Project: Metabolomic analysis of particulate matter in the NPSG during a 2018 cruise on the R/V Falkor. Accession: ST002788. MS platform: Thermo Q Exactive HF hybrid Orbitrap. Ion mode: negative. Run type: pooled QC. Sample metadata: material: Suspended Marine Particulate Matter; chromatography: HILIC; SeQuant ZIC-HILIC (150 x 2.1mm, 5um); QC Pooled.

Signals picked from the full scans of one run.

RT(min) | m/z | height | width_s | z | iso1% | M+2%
9.92 | 96.008 | 1.2e5 | 16 | - | - | -
9.92 | 127.050 | 9.1e4 | 7 | - | - | -
9.93 | 134.035 | 5.0e5 | 10 | - | - | -
9.93 | 118.040 | 4.1e5 | 18 | - | - | -
9.93 | 85.028 | 3.6e5 | 105 | - | - | -
9.93 | 215.092 | 2.4e5 | 53 | - | - | -
9.93 | 119.024 | 2.3e5 | 5 | - | - | -
9.93 | 144.056 | 2.0e5 | 10 | - | - | -
9.93 | 124.051 | 2.0e5 | 13 | - | - | -
9.93 | 90.009 | 1.8e5 | 16 | - | - | -
9.93 | 146.072 | 1.7e5 | 18 | - | - | -
9.93 | 89.023 | 1.5e5 | 67 | - | - | -
9.93 | 202.073 | 1.4e5 | 10 | - | - | -
9.93 | 172.062 | 1.4e5 | 7 | - | - | -
9.93 | 160.051 | 1.3e5 | 9 | - | - | -
9.93 | 183.067 | 1.1e5 | 8 | - | - | -
9.93 | 216.089 | 1.0e5 | 14 | - | - | -
9.93 | 134.072 | 1.0e5 | 6 | - | - | -
9.93 | 225.089 | 9.1e4 | 7 | - | - | -
9.93 | 111.044 | 8.9e4 | 12 | - | - | -
9.95 | 249.098 | 1.5e5 | 37 | - | - | -
9.95 | 268.076 | 1.4e5 | 17 | - | - | -
9.95 | 333.156 | 1.2e5 | 35 | - | - | -
9.95 | 83.049 | 1.2e5 | 46 | - | - | -
9.95 | 72.008 | 1.1e5 | 12 | - | - | -
9.95 | 219.124 | 9.6e4 | 7 | - | - | -
9.95 | 117.055 | 9.5e4 | 5 | - | - | -
9.96 | 92.024 | 4.5e5 | 11 | - | - | -
9.96 | 175.061 | 3.8e5 | 71 | - | - | -
9.96 | 100.985 | 3.3e5 | 41 | - | - | -
9.96 | 163.062 | 3.2e5 | 12 | - | - | -
9.96 | 133.051 | 2.9e5 | 7 | - | - | -
9.96 | 114.935 | 2.8e5 | 30 | - | - | -
9.96 | 107.024 | 2.6e5 | 8 | - | - | -
9.96 | 134.864 | 2.5e5 | 5 | - | - | -
9.96 | 65.997 | 2.4e5 | 10 | - | - | -
9.96 | 186.078 | 2.4e5 | 26 | - | - | -
9.96 | 95.024 | 2.2e5 | 14 | - | - | -
9.96 | 110.035 | 2.0e5 | 8 | - | - | -
9.96 | 93.008 | 1.7e5 | 13 | - | - | -
9.96 | 149.046 | 1.5e5 | 10 | - | - | -
9.96 | 121.040 | 1.5e5 | 10 | - | - | -
9.96 | 61.009 | 1.4e5 | 6 | - | - | -
9.96 | 116.024 | 1.3e5 | 10 | - | - | -
9.96 | 94.004 | 1.1e5 | 7 | - | - | -
9.96 | 153.019 | 1.1e5 | 27 | - | - | -
9.96 | 291.145 | 1.1e5 | 36 | - | - | -
9.98 | 68.013 | 3.8e5 | 9 | - | - | -
9.98 | 129.055 | 3.8e5 | 173 | - | - | -
9.98 | 82.040 | 3.6e5 | 12 | - | - | -
9.98 | 66.009 | 3.3e5 | 5 | - | - | -
9.98 | 284.268 | 1.8e5 | 83 | - | - | -
9.98 | 108.019 | 1.7e5 | 13 | - | - | -
9.98 | 114.019 | 1.7e5 | 26 | - | - | -
9.98 | 99.019 | 1.5e5 | 12 | - | - | -
9.98 | 117.003 | 1.2e5 | 56 | - | - | -
9.98 | 184.063 | 7.3e4 | 10 | - | - | -
9.99 | 127.039 | 2.8e5 | 104 | - | - | -
9.99 | 157.086 | 1.2e5 | 16 | - | - | -
9.99 | 245.103 | 1.1e5 | 5 | - | - | -
10.01 | 162.067 | 1.9e5 | 21 | - | - | -
10.02 | 341.109 | 6.1e5 | 13 | - | - | -
10.02 | 134.960 | 3.5e5 | 95 | - | - | -
10.02 | 60.974 | 1.7e5 | 37 | - | - | -
10.02 | 215.056 | 6.9e4 | 6 | - | - | -
10.04 | 60.870 | 4.8e5 | 4 | - | - | -
10.04 | 352.147 | 1.8e5 | 12 | - | - | -
10.04 | 152.035 | 9.5e4 | 15 | - | - | -
10.05 | 173.009 | 1.5e5 | 33 | - | - | -
10.05 | 154.947 | 1.5e5 | 31 | - | - | -
10.05 | 127.896 | 1.1e5 | 32 | - | - | -
10.05 | 293.177 | 6.4e4 | 5 | - | - | -
10.07 | 140.965 | 5.0e5 | 210 | - | - | -
10.07 | 375.119 | 1.4e5 | 10 | - | - | -
10.07 | 138.019 | 1.0e5 | 7 | - | - | -
10.07 | 184.007 | 9.7e4 | 5 | - | - | -
10.08 | 61.017 | 4.4e5 | 5 | - | - | -
10.10 | 61.009 | 1.4e5 | 32 | - | - | -
10.10 | 103.998 | 1.1e5 | 11 | - | - | -
10.11 | 97.040 | 1.4e5 | 20 | - | - | -
10.11 | 96.008 | 1.2e5 | 16 | - | - | -
10.11 | 201.113 | 9.3e4 | 11 | - | - | -
10.16 | 60.957 | 2.7e5 | 13 | - | - | -
10.16 | 245.103 | 1.2e5 | 38 | - | - | -
10.16 | 273.099 | 1.2e5 | 27 | - | - | -
10.16 | 61.006 | 1.1e5 | 9 | - | - | -
10.16 | 185.154 | 8.8e4 | 12 | - | - | -
10.17 | 171.102 | 1.6e5 | 42 | - | - | -
10.17 | 198.956 | 1.2e5 | 18 | - | - | -
10.19 | 192.972 | 3.0e5 | 29 | - | - | -
10.19 | 168.005 | 1.2e5 | 29 | - | - | -
10.21 | 165.019 | 4.6e5 | 34 | - | - | -
10.21 | 61.004 | 1.9e5 | 33 | - | - | -
10.21 | 171.138 | 1.6e5 | 94 | - | - | -
10.21 | 94.963 | 1.1e5 | 23 | - | - | -
10.22 | 110.035 | 1.8e5 | 32 | - | - | -
10.22 | 96.911 | 1.8e5 | 5 | - | - | -
10.22 | 138.066 | 1.4e5 | 19 | - | - | -
10.22 | 111.019 | 9.8e4 | 11 | - | - | -
10.22 | 203.056 | 9.1e4 | 13 | - | - | -
10.22 | 333.156 | 8.4e4 | 11 | - | - | -
10.24 | 118.040 | 4.3e5 | 5 | - | - | -
10.24 | 120.056 | 4.1e5 | 6 | - | - | -
10.24 | 65.013 | 3.9e5 | 7 | - | - | -
10.24 | 136.051 | 3.8e5 | 7 | - | - | -
10.24 | 122.035 | 3.7e5 | 7 | - | - | -
10.24 | 147.067 | 2.2e5 | 14 | - | - | -
10.24 | 162.067 | 1.7e5 | 17 | - | - | -
10.24 | 149.046 | 1.5e5 | 13 | - | - | -
10.24 | 160.051 | 1.4e5 | 15 | - | - | -
10.24 | 111.055 | 1.3e5 | 42 | - | - | -
10.24 | 249.098 | 1.0e5 | 9 | - | - | -
10.24 | 135.056 | 1.0e5 | 7 | - | - | -
10.24 | 108.056 | 1.0e5 | 9 | - | - | -
10.24 | 94.029 | 9.9e4 | 5 | - | - | -
10.25 | 61.017 | 5.7e5 | 14 | - | - | -
10.25 | 130.040 | 4.2e5 | 6 | - | - | -
10.25 | 171.067 | 3.4e5 | 6 | - | - | -
10.25 | 189.077 | 2.1e5 | 8 | - | - | -
10.25 | 60.979 | 1.5e5 | 15 | - | - | -
10.25 | 213.089 | 9.2e4 | 6 | - | - | -
10.25 | 127.896 | 8.4e4 | 7 | - | - | -
10.27 | 157.051 | 3.8e5 | 5 | - | - | -
10.27 | 148.051 | 3.7e5 | 14 | - | - | -
10.27 | 150.067 | 2.7e5 | 6 | - | - | -
10.27 | 163.062 | 2.7e5 | 7 | - | - | -
10.27 | 65.997 | 2.0e5 | 34 | - | - | -
10.27 | 108.019 | 1.3e5 | 10 | - | - | -
10.27 | 134.864 | 1.2e5 | 13 | - | - | -
10.27 | 133.040 | 1.1e5 | 14 | - | - | -
10.28 | 82.029 | 3.1e5 | 15 | - | - | -
10.28 | 99.044 | 3.1e5 | 77 | - | - | -
10.30 | 121.029 | 3.4e5 | 63 | - | - | -
10.30 | 83.993 | 1.2e5 | 17 | - | - | -
10.30 | 112.998 | 1.0e5 | 7 | - | - | -
10.30 | 72.008 | 9.0e4 | 5 | - | - | -
10.31 | 116.019 | 1.5e5 | 59 | - | - | -
10.31 | 263.114 | 1.2e5 | 15 | - | - | -
10.33 | 237.124 | 1.2e5 | 33 | - | - | -
10.33 | 152.970 | 1.1e5 | 20 | - | - | -
10.33 | 152.035 | 9.0e4 | 13 | - | - | -
10.33 | 307.141 | 8.2e4 | 7 | - | - | -
10.34 | 121.051 | 4.3e5 | 9 | - | - | -
10.34 | 133.051 | 3.4e5 | 7 | - | - | -
10.34 | 92.024 | 2.7e5 | 8 | - | - | -
10.34 | 186.078 | 2.1e5 | 18 | - | - | -
10.34 | 146.072 | 2.0e5 | 14 | - | - | -
10.34 | 172.062 | 1.5e5 | 23 | - | - | -
10.34 | 121.040 | 1.1e5 | 14 | - | - | -
10.36 | 187.061 | 2.8e5 | 22 | - | - | -
10.36 | 74.024 | 2.4e5 | 24 | - | - | -
10.36 | 61.003 | 2.1e5 | 15 | - | - | -
10.36 | 60.974 | 1.2e5 | 9 | - | - | -
10.37 | 221.067 | 1.6e5 | 57 | - | - | -
10.39 | 60.974 | 2.0e5 | 35 | - | - | -
10.39 | 180.030 | 6.5e4 | 6 | - | - | -
10.40 | 108.019 | 1.1e5 | 15 | - | - | -
10.40 | 216.089 | 1.1e5 | 10 | - | - | -
10.40 | 157.997 | 1.1e5 | 14 | - | - | -
10.42 | 80.011 | 1.8e5 | 28 | - | - | -
10.45 | 135.970 | 2.9e5 | 119 | - | - | -
10.45 | 125.035 | 1.7e5 | 11 | - | - | -
10.45 | 149.046 | 1.6e5 | 10 | - | - | -
10.45 | 137.035 | 1.4e5 | 37 | - | - | -
10.46 | 201.113 | 1.3e5 | 34 | - | - | -
10.46 | 157.086 | 1.1e5 | 14 | - | - | -
10.48 | 60.870 | 5.1e5 | 5 | - | - | -
10.48 | 111.044 | 9.3e4 | 28 | - | - | -
10.48 | 203.056 | 7.5e4 | 6 | - | - | -
10.49 | 96.976 | 2.5e5 | 54 | - | - | -
10.49 | 273.099 | 1.1e5 | 35 | - | - | -
10.49 | 150.950 | 1.0e5 | 10 | - | - | -
10.49 | 97.040 | 1.0e5 | 6 | - | - | -
10.51 | 227.445 | 1.9e5 | 15 | - | - | -
10.51 | 61.009 | 1.6e5 | 6 | - | - | -
10.51 | 96.008 | 8.6e4 | 7 | - | - | -
10.52 | 174.941 | 1.3e5 | 22 | - | - | -
10.55 | 103.998 | 1.4e5 | 35 | - | - | -
10.55 | 152.970 | 1.3e5 | 30 | - | - | -
10.55 | 135.982 | 1.0e5 | 6 | - | - | -
10.55 | 333.156 | 1.0e5 | 14 | - | - | -
10.57 | 95.979 | 3.4e5 | 117 | - | - | -
10.57 | 101.060 | 3.3e5 | 104 | - | - | -
10.57 | 115.039 | 2.9e5 | 222 | - | - | -
10.57 | 166.054 | 2.0e5 | 16 | - | - | -
10.57 | 136.076 | 1.3e5 | 66 | - | - | -
10.57 | 207.953 | 9.7e4 | 4 | - | - | -
10.58 | 160.051 | 1.4e5 | 9 | - | - | -
10.58 | 117.003 | 1.1e5 | 9 | - | - | -
10.58 | 99.019 | 9.7e4 | 9 | - | - | -
10.60 | 93.033 | 3.1e5 | 66 | - | - | -
10.60 | 227.443 | 2.0e5 | 73 | - | - | -
10.61 | 351.042 | 4.4e5 | 28 | - | - | -
10.61 | 61.009 | 1.5e5 | 33 | - | - | -
10.61 | 263.114 | 1.1e5 | 17 | - | - | -
10.61 | 256.947 | 1.0e5 | 45 | - | - | -
10.61 | 560.876 | 9.6e4 | 7 | - | - | -
10.63 | 241.109 | 9.4e4 | 8 | - | - | -
10.63 | 135.944 | 6.8e4 | 7 | - | - | -
10.64 | 185.154 | 1.1e5 | 9 | - | - | -
